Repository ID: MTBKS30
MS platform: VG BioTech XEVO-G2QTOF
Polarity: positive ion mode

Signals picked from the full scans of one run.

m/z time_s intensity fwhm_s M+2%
112.016 658 2.4e2 12 -
279.159 658 2.1e2 6 -
158.156 658 2.0e2 9 -
767.490 658 1.9e2 15 -
195.122 658 1.7e2 7 -
282.221 658 1.3e2 3 -
415.274 659 3.0e2 12 -
151.100 659 2.9e2 9 -
571.465 659 2.2e2 5 -
483.399 659 2.0e2 10 -
114.093 659 1.6e2 7 -
634.458 659 1.4e2 7 -
163.043 659 1.4e2 9 -
655.376 659 1.3e2 4 -
268.083 659 4.0e2 15 -
179.065 659 2.6e2 9 -
549.181 659 2.4e2 3 -
528.241 659 2.2e2 7 -
549.164 659 1.9e2 2 -
703.536 659 1.6e2 9 -
191.965 659 1.5e2 5 -
263.242 659 1.3e2 4 -
394.352 660 4.6e2 10 -
333.296 660 3.2e2 11 -
635.404 660 2.7e2 12 -
242.283 660 2.2e2 3 -
510.417 660 2.2e2 10 -
723.485 660 2.2e2 7 -
199.203 660 2.2e2 2 -
592.397 660 2.1e2 10 -
265.246 660 2.0e2 3 -
228.237 660 1.8e2 7 -
133.085 660 1.5e2 10 -
153.134 661 4.4e2 9 -
723.457 661 2.9e2 13 -
189.964 661 1.7e2 7 -
614.498 661 1.3e2 8 -
391.283 663 3.1e2 14 -
542.266 664 2.8e2 5 -
289.140 664 2.3e2 11 -
693.193 664 2.0e2 8 -
367.184 664 1.7e2 7 -
590.423 664 1.7e2 5 -
351.196 664 1.5e2 7 -
136.061 664 1.3e2 14 -
794.237 664 4.5e2 9 -
245.115 664 4.3e2 6 -
136.021 664 3.6e2 13 -
315.252 664 3.3e2 7 -
547.350 664 2.2e2 7 -
195.130 664 1.5e2 10 -
235.177 665 2.9e2 12 -
343.225 665 1.6e2 8 -
590.380 666 2.3e2 5 -
236.137 666 1.9e2 10 -
254.145 666 1.5e2 6 -
570.463 666 1.5e2 4 -
79.021 667 3.4e2 12 -
170.096 667 3.1e2 13 -
130.162 667 2.9e2 6 -
189.959 667 2.0e2 7 -
297.248 667 2.0e2 7 -
309.211 667 1.9e2 16 -
305.245 667 1.5e2 8 -
108.902 667 1.4e2 7 -
237.171 667 1.3e2 16 -
399.191 667 1.3e2 11 -
371.092 667 2.7e2 5 -
349.170 667 1.8e2 11 -
658.502 667 1.6e2 6 -
279.093 668 2.9e2 10 -
503.341 668 2.2e2 6 -
611.325 668 2.8e2 4 -
295.229 668 2.2e2 13 -
167.036 668 2.0e2 8 -
297.242 668 1.8e2 5 -
142.123 668 1.8e2 9 -
354.345 668 1.6e2 7 -
151.093 670 2.0e2 8 -
811.425 670 1.6e2 5 -
927.260 670 1.4e2 5 -
737.494 671 2.3e2 6 -
635.412 671 1.9e2 8 -
594.275 671 4.5e2 3 -
592.266 671 3.2e2 3 -
251.181 671 2.5e2 7 -
628.493 671 2.4e2 4 -
179.068 671 2.0e2 4 -
293.215 671 1.9e2 7 -
723.469 671 1.8e2 5 -
347.184 671 1.7e2 12 -
497.285 671 1.5e2 6 -
790.578 671 1.5e2 5 -
811.513 671 1.5e2 7 -
503.329 671 1.4e2 3 -
142.099 672 2.4e2 16 -
293.204 672 2.1e2 6 -
103.131 672 1.5e2 15 -
79.022 673 3.7e2 12 -
702.541 673 2.5e2 3 -
